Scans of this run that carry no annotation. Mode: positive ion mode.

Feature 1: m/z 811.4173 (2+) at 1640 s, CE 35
"m/e","Relative intensity"
"665.892","8"
"680.106","50"
"681.018","10"
"722.625","15"
"736.591","100"
"737.473","20"
"787.778","11"
"788.528","13"
"1164.559","18"
"1165.588","10"

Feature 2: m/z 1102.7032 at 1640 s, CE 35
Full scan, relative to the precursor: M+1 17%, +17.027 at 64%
"m/e","Relative intensity"
"485.206","13"
"486.124","24"
"647.273","18"
"648.221","25"
"665.265","81"
"666.318","100"
"892.445","12"
"1044.531","32"
"1084.099","16"
"1084.790","30"

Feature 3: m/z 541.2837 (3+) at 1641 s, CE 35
"m/e","Relative intensity"
"491.415","13"
"497.952","4"
"509.691","8"
"525.606","5"
"680.067","5"
"736.578","100"
"737.453","7"

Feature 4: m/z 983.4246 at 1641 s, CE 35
"m/e","Relative intensity"
"494.317","4"
"506.277","12"
"627.259","10"
"659.222","100"
"771.413","5"
"789.175","10"
"821.208","61"
"933.229","5"
"951.206","24"
"965.258","5"

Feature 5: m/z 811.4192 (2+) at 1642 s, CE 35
"m/e","Relative intensity"
"666.133","11"
"680.057","49"
"681.021","10"
"723.149","8"
"736.583","100"
"737.518","20"
"787.880","11"
"788.679","12"
"1164.549","16"
"1165.547","10"

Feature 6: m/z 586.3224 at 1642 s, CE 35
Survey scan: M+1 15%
"m/e","Relative intensity"
"270.085","5"
"448.253","3"
"450.214","100"

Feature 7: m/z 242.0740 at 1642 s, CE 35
"m/e","Relative intensity"
"166.132","21"
"197.995","21"
"199.216","25"
"201.192","91"
"213.802","29"
"221.173","23"
"224.209","100"
"227.041","37"
"229.965","21"
"234.238","50"

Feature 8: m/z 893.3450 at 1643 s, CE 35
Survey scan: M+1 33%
"m/e","Relative intensity"
"448.112","3"
"490.112","4"
"613.203","78"
"645.126","8"
"738.304","5"
"770.226","12"
"807.273","2"
"817.261","3"
"843.284","4"
"861.171","100"

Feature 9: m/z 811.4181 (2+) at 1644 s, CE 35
"m/e","Relative intensity"
"666.540","8"
"680.130","49"
"681.039","6"
"722.674","13"
"736.618","100"
"737.515","14"
"788.112","16"
"793.259","7"
"1164.576","16"
"1165.531","10"

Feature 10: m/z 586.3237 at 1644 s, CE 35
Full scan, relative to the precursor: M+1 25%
"m/e","Relative intensity"
"270.137","4"
"388.292","2"
"448.246","3"
"450.211","100"

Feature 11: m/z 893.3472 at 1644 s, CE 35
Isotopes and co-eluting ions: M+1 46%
"m/e","Relative intensity"
"448.256","3"
"460.166","3"
"490.278","5"
"613.196","76"
"645.140","8"
"738.165","5"
"770.224","11"
"775.079","3"
"817.180","3"
"861.155","100"

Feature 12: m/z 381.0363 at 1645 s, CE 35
"m/e","Relative intensity"
"311.974","34"
"312.986","100"

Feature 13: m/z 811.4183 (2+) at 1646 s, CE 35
"m/e","Relative intensity"
"666.056","13"
"679.822","26"
"680.496","28"
"722.349","7"
"736.596","100"
"737.481","21"
"788.115","19"
"1065.508","7"
"1164.515","17"
"1165.589","11"

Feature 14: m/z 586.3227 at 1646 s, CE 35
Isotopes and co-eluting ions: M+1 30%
"m/e","Relative intensity"
"270.181","5"
"388.244","2"
"432.170","2"
"448.271","4"
"450.183","100"

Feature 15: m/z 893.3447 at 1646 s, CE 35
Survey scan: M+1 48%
"m/e","Relative intensity"
"490.182","4"
"573.271","2"
"613.218","71"
"645.215","8"
"738.191","4"
"770.203","14"
"775.341","2"
"817.108","3"
"843.168","3"
"861.212","100"

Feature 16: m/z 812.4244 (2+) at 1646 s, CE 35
"m/e","Relative intensity"
"666.996","13"
"680.225","24"
"681.015","50"
"723.519","16"
"736.667","35"
"737.378","100"
"738.055","24"
"788.996","30"
"802.659","13"
"1166.517","16"

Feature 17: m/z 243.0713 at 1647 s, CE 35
"m/e","Relative intensity"
"124.864","6"
"184.947","6"
"187.170","7"
"199.007","22"
"200.136","8"
"201.954","53"
"213.102","10"
"215.265","16"
"225.081","100"
"228.234","8"

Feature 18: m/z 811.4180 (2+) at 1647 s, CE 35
"m/e","Relative intensity"
"665.829","7"
"680.129","44"
"681.040","9"
"722.685","9"
"736.571","100"
"737.485","18"
"788.137","18"
"802.077","6"
"1164.554","15"
"1165.575","10"

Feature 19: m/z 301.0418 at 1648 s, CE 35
"m/e","Relative intensity"
"137.019","37"
"162.896","19"
"210.767","100"
"236.958","39"
"243.124","21"
"255.073","16"
"257.049","18"
"259.162","16"
"259.875","21"
"284.979","14"

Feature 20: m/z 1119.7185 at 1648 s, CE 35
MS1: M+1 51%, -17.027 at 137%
"m/e","Relative intensity"
"441.534","19"
"673.309","23"
"683.234","27"
"837.894","17"
"925.010","21"
"944.614","42"
"1057.965","100"
"1077.075","16"
"1087.451","16"
"1103.030","93"

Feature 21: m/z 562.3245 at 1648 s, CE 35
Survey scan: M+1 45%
"m/e","Relative intensity"
"252.170","9"
"270.141","100"
"370.254","10"
"418.363","21"
"432.138","42"
"474.850","9"
"500.324","51"
"533.329","11"
"544.323","8"
"548.738","13"

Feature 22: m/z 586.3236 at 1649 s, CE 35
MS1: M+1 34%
"m/e","Relative intensity"
"270.192","5"
"388.261","2"
"432.158","3"
"448.248","3"
"450.220","100"

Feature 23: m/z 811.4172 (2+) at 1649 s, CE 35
"m/e","Relative intensity"
"666.076","10"
"680.124","46"
"680.907","7"
"736.642","100"
"737.528","16"
"787.854","8"
"788.597","9"
"793.713","6"
"1164.534","12"
"1165.556","12"

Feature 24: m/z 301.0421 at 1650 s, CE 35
"m/e","Relative intensity"
"137.013","65"
"147.028","18"
"162.919","25"
"210.843","100"
"236.822","60"
"243.150","28"
"255.063","25"
"273.256","18"
"282.159","15"
"283.127","55"

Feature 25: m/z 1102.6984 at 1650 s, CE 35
"m/e","Relative intensity"
"485.232","19"
"486.167","18"
"647.238","27"
"665.286","100"
"666.340","47"
"892.378","11"
"1043.512","15"
"1044.487","12"
"1083.548","20"
"1084.594","25"

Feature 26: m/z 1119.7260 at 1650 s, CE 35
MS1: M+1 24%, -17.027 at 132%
"m/e","Relative intensity"
"591.191","43"
"707.873","38"
"838.380","56"
"841.058","36"
"936.989","29"
"943.659","100"
"995.003","30"
"1064.685","42"
"1083.477","49"
"1101.186","52"

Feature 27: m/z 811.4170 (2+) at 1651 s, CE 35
"m/e","Relative intensity"
"680.080","49"
"680.965","11"
"722.660","13"
"736.583","100"
"737.499","23"
"788.129","18"
"793.188","10"
"1065.496","9"
"1164.590","19"
"1165.525","11"

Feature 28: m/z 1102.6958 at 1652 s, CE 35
"m/e","Relative intensity"
"485.349","26"
"486.312","14"
"647.249","32"
"648.332","22"
"665.267","100"
"666.251","75"
"892.465","12"
"1044.513","18"
"1083.719","22"
"1084.651","30"

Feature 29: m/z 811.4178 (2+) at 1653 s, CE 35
"m/e","Relative intensity"
"666.055","19"
"680.076","88"
"681.019","21"
"722.621","19"
"736.332","100"
"737.056","97"
"788.105","34"
"793.624","14"
"1164.537","28"
"1165.549","17"

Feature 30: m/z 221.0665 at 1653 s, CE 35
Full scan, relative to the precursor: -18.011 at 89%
"m/e","Relative intensity"
"164.931","18"
"175.062","100"
"177.066","83"
"179.039","27"
"190.079","28"
"193.051","96"
"200.241","24"
"203.139","62"
"205.102","28"
"213.971","20"

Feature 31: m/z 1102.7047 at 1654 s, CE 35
"m/e","Relative intensity"
"485.224","18"
"486.254","20"
"647.295","31"
"648.309","32"
"665.257","81"
"666.306","100"
"971.301","17"
"1076.728","18"
"1083.976","26"
"1084.667","29"

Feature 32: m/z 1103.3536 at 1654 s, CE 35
"m/e","Relative intensity"
"665.308","43"
"666.310","62"
"790.053","28"
"822.455","37"
"893.579","46"
"971.176","50"
"980.445","54"
"1057.891","100"
"1076.943","82"
"1084.534","32"

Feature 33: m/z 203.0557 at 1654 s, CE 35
"m/e","Relative intensity"
"114.995","24"
"138.085","53"
"142.030","38"
"147.151","73"
"157.185","41"
"159.138","36"
"161.135","46"
"175.172","100"
"185.172","92"
"195.048","31"

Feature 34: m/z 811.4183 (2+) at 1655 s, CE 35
"m/e","Relative intensity"
"666.005","25"
"679.793","45"
"680.504","55"
"722.597","22"
"736.334","100"
"737.031","97"
"788.130","28"
"793.489","15"
"1164.566","29"
"1165.578","17"

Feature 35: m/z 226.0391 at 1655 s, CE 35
"m/e","Relative intensity"
"208.133","4"
"209.165","13"
"210.065","100"
"211.982","8"

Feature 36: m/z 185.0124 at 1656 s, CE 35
"m/e","Relative intensity"
"111.056","8"
"113.074","7"
"123.099","5"
"141.027","49"
"143.177","16"
"143.990","100"
"157.141","12"
"164.155","7"
"167.108","9"
"176.934","8"

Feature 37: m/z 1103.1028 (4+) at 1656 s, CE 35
"m/e","Relative intensity"
"1058.033","49"
"1076.785","35"
"1137.538","39"
"1172.563","67"
"1190.533","29"
"1239.930","47"
"1282.742","99"
"1331.541","48"
"1369.515","100"
"1412.114","60"

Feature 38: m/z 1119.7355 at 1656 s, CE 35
"m/e","Relative intensity"
"828.480","35"
"831.098","36"
"897.567","33"
"1027.194","78"
"1072.705","91"
"1086.367","65"
"1097.470","57"
"1098.613","47"
"1100.417","100"
"1101.207","80"

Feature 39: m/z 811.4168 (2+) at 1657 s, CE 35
"m/e","Relative intensity"
"666.055","17"
"680.103","79"
"680.964","14"
"722.711","20"
"736.368","100"
"737.072","84"
"788.090","27"
"793.205","12"
"1164.576","25"
"1165.556","17"

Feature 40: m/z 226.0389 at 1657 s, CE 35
"m/e","Relative intensity"
"185.079","2"
"208.183","6"
"209.974","100"
"212.079","6"

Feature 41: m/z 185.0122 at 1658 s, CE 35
"m/e","Relative intensity"
"94.943","5"
"110.948","12"
"112.978","6"
"140.889","61"
"143.137","15"
"144.015","100"
"156.083","10"
"157.068","11"
"164.047","8"
"167.063","12"

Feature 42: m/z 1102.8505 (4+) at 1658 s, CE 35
"m/e","Relative intensity"
"1057.881","45"
"1137.597","47"
"1172.535","39"
"1190.227","51"
"1234.053","38"
"1239.975","51"
"1282.690","100"
"1331.717","64"
"1369.489","81"
"1412.164","87"

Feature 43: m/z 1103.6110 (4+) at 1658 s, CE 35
"m/e","Relative intensity"
"1058.316","46"
"1137.856","33"
"1172.761","51"
"1190.643","55"
"1233.904","29"
"1240.597","45"
"1283.237","95"
"1332.188","54"
"1369.945","100"
"1412.655","75"

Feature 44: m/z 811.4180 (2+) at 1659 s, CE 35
"m/e","Relative intensity"
"666.119","16"
"680.115","49"
"722.609","14"
"736.606","100"
"737.483","19"
"787.887","11"
"788.744","10"
"793.178","10"
"1164.539","17"
"1165.522","11"

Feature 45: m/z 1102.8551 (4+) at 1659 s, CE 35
"m/e","Relative intensity"
"1057.850","63"
"1076.842","47"
"1137.553","40"
"1172.576","82"
"1190.269","67"
"1234.074","41"
"1282.688","100"
"1331.745","58"
"1369.396","73"
"1412.159","70"

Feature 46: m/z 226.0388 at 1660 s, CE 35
"m/e","Relative intensity"
"184.938","2"
"208.058","5"
"209.160","12"
"210.086","100"
"212.109","7"

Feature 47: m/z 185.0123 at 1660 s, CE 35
"m/e","Relative intensity"
"111.092","10"
"112.995","7"
"123.059","8"
"141.034","59"
"143.052","12"
"144.065","100"
"156.101","7"
"157.068","13"
"164.056","8"
"167.117","13"

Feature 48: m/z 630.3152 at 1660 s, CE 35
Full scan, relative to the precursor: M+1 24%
"m/e","Relative intensity"
"450.217","31"
"494.135","100"
"586.213","3"

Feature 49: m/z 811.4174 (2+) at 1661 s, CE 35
"m/e","Relative intensity"
"665.787","8"
"666.540","11"
"679.772","27"
"680.464","42"
"723.045","10"
"736.626","100"
"737.529","29"
"788.520","16"
"1164.651","15"
"1165.606","12"

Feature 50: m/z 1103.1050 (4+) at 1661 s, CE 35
"m/e","Relative intensity"
"980.499","35"
"1057.892","61"
"1137.636","58"
"1172.749","50"
"1190.416","51"
"1240.136","46"
"1282.923","84"
"1331.808","50"
"1369.653","100"
"1412.305","49"

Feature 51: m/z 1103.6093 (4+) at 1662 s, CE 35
"m/e","Relative intensity"
"1058.192","59"
"1137.986","57"
"1173.037","67"
"1190.690","55"
"1234.027","35"
"1240.670","37"
"1283.297","96"
"1332.230","61"
"1369.927","100"
"1412.588","93"

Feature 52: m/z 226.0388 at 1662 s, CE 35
"m/e","Relative intensity"
"180.070","2"
"185.033","3"
"208.032","6"
"209.069","11"
"210.026","100"
"212.015","9"

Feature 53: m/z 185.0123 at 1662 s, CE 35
"m/e","Relative intensity"
"110.994","7"
"112.933","8"
"122.877","8"
"140.995","64"
"143.116","15"
"143.905","100"
"156.131","11"
"157.042","9"
"166.962","13"
"176.836","8"

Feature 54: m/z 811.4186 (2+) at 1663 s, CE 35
"m/e","Relative intensity"
"666.058","13"
"680.041","48"
"680.971","11"
"723.048","11"
"736.567","100"
"737.465","21"
"788.079","18"
"1065.517","8"
"1164.590","16"
"1165.609","9"

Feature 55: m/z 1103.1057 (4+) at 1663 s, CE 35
"m/e","Relative intensity"
"1057.944","38"
"1137.750","45"
"1172.757","49"
"1190.359","36"
"1233.954","32"
"1240.077","40"
"1282.793","80"
"1331.774","35"
"1369.486","100"
"1412.242","58"

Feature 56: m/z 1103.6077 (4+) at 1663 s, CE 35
"m/e","Relative intensity"
"1058.119","41"
"1077.215","47"
"1137.922","48"
"1173.099","63"
"1190.834","48"
"1240.604","53"
"1283.214","100"
"1332.184","58"
"1370.103","68"
"1412.501","76"

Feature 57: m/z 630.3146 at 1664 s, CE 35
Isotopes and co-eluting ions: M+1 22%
"m/e","Relative intensity"
"450.152","32"
"494.143","100"
"586.302","4"

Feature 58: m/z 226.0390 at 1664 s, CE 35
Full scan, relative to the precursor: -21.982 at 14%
"m/e","Relative intensity"
"180.153","3"
"208.066","10"
"209.058","11"
"209.997","100"
"212.056","8"

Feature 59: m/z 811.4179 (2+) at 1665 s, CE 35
"m/e","Relative intensity"
"665.896","9"
"679.760","27"
"680.526","30"
"723.183","10"
"736.549","100"
"737.510","24"
"787.862","10"
"788.549","16"
"1164.548","17"
"1165.584","12"

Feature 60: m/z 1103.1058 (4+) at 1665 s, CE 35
"m/e","Relative intensity"
"1058.038","40"
"1137.689","44"
"1172.650","68"
"1190.314","83"
"1233.925","38"
"1240.006","73"
"1282.861","100"
"1331.854","59"
"1369.533","84"
"1412.193","71"

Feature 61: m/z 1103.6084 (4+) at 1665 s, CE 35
"m/e","Relative intensity"
"1058.198","56"
"1138.216","32"
"1173.378","29"
"1190.826","59"
"1234.396","29"
"1240.123","28"
"1283.126","76"
"1332.594","36"
"1369.998","100"
"1412.720","71"

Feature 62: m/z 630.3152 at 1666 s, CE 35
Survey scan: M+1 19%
"m/e","Relative intensity"
"450.243","30"
"494.167","100"
"586.164","4"

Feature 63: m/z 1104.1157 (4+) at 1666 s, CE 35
"m/e","Relative intensity"
"1058.521","57"
"1077.641","42"
"1138.436","44"
"1173.305","69"
"1190.933","63"
"1240.693","56"
"1283.443","100"
"1332.588","55"
"1370.191","98"
"1412.888","91"

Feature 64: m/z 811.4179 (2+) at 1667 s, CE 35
"m/e","Relative intensity"
"666.058","21"
"680.116","69"
"681.045","16"
"722.695","21"
"736.304","84"
"737.005","100"
"787.954","19"
"793.627","16"
"1164.591","25"
"1165.605","13"

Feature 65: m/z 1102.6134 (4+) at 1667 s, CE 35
"m/e","Relative intensity"
"1057.923","43"
"1077.256","39"
"1138.088","38"
"1172.845","59"
"1190.494","69"
"1240.286","61"
"1282.733","45"
"1283.338","36"
"1369.754","100"
"1412.466","70"

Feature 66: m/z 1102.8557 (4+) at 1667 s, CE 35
"m/e","Relative intensity"
"980.456","45"
"1057.831","56"
"1137.406","44"
"1190.176","76"
"1233.923","47"
"1239.889","53"
"1282.650","87"
"1331.561","54"
"1369.270","100"
"1412.127","55"

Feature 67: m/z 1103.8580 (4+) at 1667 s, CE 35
"m/e","Relative intensity"
"1058.585","45"
"1138.004","56"
"1173.563","42"
"1190.673","55"
"1240.625","69"
"1283.378","100"
"1332.533","52"
"1369.869","74"
"1370.522","44"
"1412.771","90"

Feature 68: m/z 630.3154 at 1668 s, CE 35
"m/e","Relative intensity"
"450.224","30"
"494.177","100"
"586.228","4"

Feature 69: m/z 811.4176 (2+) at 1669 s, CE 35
"m/e","Relative intensity"
"666.047","12"
"680.123","54"
"681.095","10"
"722.620","11"
"736.582","100"
"737.438","17"
"788.104","21"
"793.236","10"
"1164.548","18"
"1165.549","10"

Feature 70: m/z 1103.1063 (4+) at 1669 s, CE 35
"m/e","Relative intensity"
"1057.878","41"
"1076.899","44"
"1172.737","48"
"1190.346","66"
"1240.053","43"
"1282.463","42"
"1283.149","54"
"1331.763","42"
"1369.551","100"
"1412.206","71"

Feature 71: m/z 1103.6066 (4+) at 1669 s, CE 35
"m/e","Relative intensity"
"1058.296","68"
"1137.947","54"
"1173.180","64"
"1190.609","56"
"1234.458","40"
"1240.415","61"
"1283.460","76"
"1332.279","79"
"1369.973","100"
"1412.698","80"

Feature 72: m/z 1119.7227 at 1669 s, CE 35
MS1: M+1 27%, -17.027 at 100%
"m/e","Relative intensity"
"660.586","18"
"777.311","17"
"914.164","25"
"1026.451","63"
"1075.862","19"
"1086.467","31"
"1096.532","36"
"1099.490","100"
"1100.713","23"
"1103.906","70"

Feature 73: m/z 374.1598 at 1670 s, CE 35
"m/e","Relative intensity"
"117.054","3"
"144.982","13"
"177.001","100"
"224.103","2"

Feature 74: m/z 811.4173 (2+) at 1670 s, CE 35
"m/e","Relative intensity"
"666.479","18"
"680.033","74"
"681.021","14"
"722.644","19"
"736.403","87"
"737.113","100"
"788.190","28"
"793.287","13"
"1164.537","23"
"1165.624","21"

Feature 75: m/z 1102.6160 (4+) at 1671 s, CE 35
"m/e","Relative intensity"
"1020.162","47"
"1137.679","48"
"1172.666","71"
"1190.363","63"
"1240.090","73"
"1282.718","100"
"1331.900","55"
"1369.188","50"
"1369.823","67"
"1412.146","79"

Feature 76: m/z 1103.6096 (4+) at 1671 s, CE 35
"m/e","Relative intensity"
"1058.083","46"
"1137.872","54"
"1172.949","51"
"1190.807","51"
"1234.238","39"
"1240.607","51"
"1283.186","100"
"1332.435","52"
"1369.820","78"
"1412.626","68"

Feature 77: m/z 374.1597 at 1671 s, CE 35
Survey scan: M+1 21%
"m/e","Relative intensity"
"145.047","12"
"177.050","100"
"224.175","2"

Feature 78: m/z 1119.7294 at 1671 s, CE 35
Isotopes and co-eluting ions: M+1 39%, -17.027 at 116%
"m/e","Relative intensity"
"803.340","28"
"849.304","30"
"860.560","29"
"1012.353","100"
"1029.908","26"
"1093.399","39"
"1096.838","44"
"1099.516","78"
"1101.412","45"
"1104.395","40"

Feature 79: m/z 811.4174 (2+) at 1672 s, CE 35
"m/e","Relative intensity"
"666.002","11"
"680.101","50"
"680.887","8"
"723.123","9"
"736.602","100"
"737.503","19"
"788.188","19"
"793.153","8"
"1164.539","17"
"1165.547","11"

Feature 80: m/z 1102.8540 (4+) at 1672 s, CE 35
"m/e","Relative intensity"
"1057.987","49"
"1137.406","33"
"1172.710","58"
"1190.605","59"
"1234.019","38"
"1240.348","58"
"1283.029","100"
"1332.220","60"
"1369.659","97"
"1412.274","64"

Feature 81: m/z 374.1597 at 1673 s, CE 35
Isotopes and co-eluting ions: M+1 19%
"m/e","Relative intensity"
"145.036","11"
"177.052","100"
"224.171","2"

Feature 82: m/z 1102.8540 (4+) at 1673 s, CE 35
"m/e","Relative intensity"
"665.284","74"
"666.417","100"
"1137.279","81"
"1172.574","93"
"1189.916","54"
"1233.906","52"
"1282.435","88"
"1331.563","58"
"1369.156","81"
"1411.671","78"

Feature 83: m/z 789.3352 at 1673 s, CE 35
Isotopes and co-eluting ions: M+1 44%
"m/e","Relative intensity"
"634.209","5"
"666.202","12"
"739.324","5"
"757.238","100"

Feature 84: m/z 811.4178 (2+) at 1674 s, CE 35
"m/e","Relative intensity"
"666.497","8"
"680.081","47"
"681.036","10"
"722.634","13"
"736.572","100"
"737.507","21"
"788.170","15"
"793.446","7"
"1164.550","19"
"1165.564","13"

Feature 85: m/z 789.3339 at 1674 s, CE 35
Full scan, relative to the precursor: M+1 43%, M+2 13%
"m/e","Relative intensity"
"634.261","5"
"666.255","13"
"739.305","5"
"757.251","100"

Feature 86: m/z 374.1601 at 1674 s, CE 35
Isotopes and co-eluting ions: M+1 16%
"m/e","Relative intensity"
"145.085","12"
"177.082","100"

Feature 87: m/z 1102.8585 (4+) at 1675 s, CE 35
"m/e","Relative intensity"
"980.529","29"
"1058.047","54"
"1137.625","39"
"1172.939","41"
"1190.488","40"
"1240.265","49"
"1283.158","82"
"1331.973","55"
"1369.708","100"
"1412.414","75"

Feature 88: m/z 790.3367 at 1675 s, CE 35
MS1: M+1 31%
"m/e","Relative intensity"
"634.219","5"
"666.211","12"
"667.233","5"
"739.331","4"
"757.277","100"
"758.239","35"

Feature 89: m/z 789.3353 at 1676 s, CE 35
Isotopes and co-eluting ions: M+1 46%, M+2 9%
"m/e","Relative intensity"
"634.174","5"
"666.170","11"
"739.284","4"
"757.217","100"

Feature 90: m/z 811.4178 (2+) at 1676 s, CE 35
"m/e","Relative intensity"
"665.833","11"
"666.441","13"
"679.823","42"
"680.657","50"
"722.673","23"
"736.312","85"
"737.001","100"
"788.125","25"
"1164.558","30"
"1165.552","14"

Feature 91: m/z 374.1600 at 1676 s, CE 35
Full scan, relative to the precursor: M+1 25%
"m/e","Relative intensity"
"144.990","13"
"177.025","100"
"224.126","2"

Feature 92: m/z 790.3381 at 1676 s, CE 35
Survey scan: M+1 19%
"m/e","Relative intensity"
"634.237","5"
"635.223","3"
"666.227","13"
"667.214","6"
"739.261","4"
"740.341","3"
"757.211","100"
"758.221","56"

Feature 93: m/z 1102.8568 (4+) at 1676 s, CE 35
"m/e","Relative intensity"
"1058.044","63"
"1137.843","65"
"1172.894","69"
"1190.530","67"
"1234.073","36"
"1240.161","66"
"1282.991","89"
"1332.084","67"
"1369.658","100"
"1412.411","86"

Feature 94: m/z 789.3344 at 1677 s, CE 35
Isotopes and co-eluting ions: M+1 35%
"m/e","Relative intensity"
"634.184","6"
"666.228","11"
"739.350","4"
"757.263","100"

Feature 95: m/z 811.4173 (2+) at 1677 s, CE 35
"m/e","Relative intensity"
"666.557","8"
"680.106","53"
"681.026","7"
"723.130","8"
"736.582","100"
"737.492","19"
"788.084","23"
"1065.469","7"
"1164.554","18"
"1165.535","9"

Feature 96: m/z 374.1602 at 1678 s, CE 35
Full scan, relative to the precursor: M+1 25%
"m/e","Relative intensity"
"145.117","12"
"177.031","100"

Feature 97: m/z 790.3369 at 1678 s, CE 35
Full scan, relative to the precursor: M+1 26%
"m/e","Relative intensity"
"634.276","6"
"635.328","3"
"666.203","13"
"667.178","8"
"739.324","4"
"740.296","4"
"757.235","100"
"758.227","65"

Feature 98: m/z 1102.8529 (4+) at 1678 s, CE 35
"m/e","Relative intensity"
"980.541","25"
"1058.195","58"
"1137.927","53"
"1173.128","61"
"1190.619","63"
"1240.433","39"
"1283.078","100"
"1332.133","49"
"1369.939","78"
"1412.541","66"

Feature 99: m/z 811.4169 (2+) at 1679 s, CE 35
"m/e","Relative intensity"
"666.486","7"
"680.077","46"
"681.055","11"
"722.946","7"
"736.573","100"
"737.503","21"
"788.144","16"
"793.548","9"
"1164.596","15"
"1165.509","10"

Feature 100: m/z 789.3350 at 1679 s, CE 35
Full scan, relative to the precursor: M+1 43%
"m/e","Relative intensity"
"634.210","5"
"666.254","12"
"739.353","5"
"757.276","100"

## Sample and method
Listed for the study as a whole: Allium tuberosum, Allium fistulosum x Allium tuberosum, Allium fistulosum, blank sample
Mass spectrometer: LTQ-FT (Thermo Fisher Scientific)
Sample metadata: cultivar: Kinumidori; tissue: leaf; organism: Allium tuberosum
Project: Comaparaive metabolite analysis of three Allium species
Accession: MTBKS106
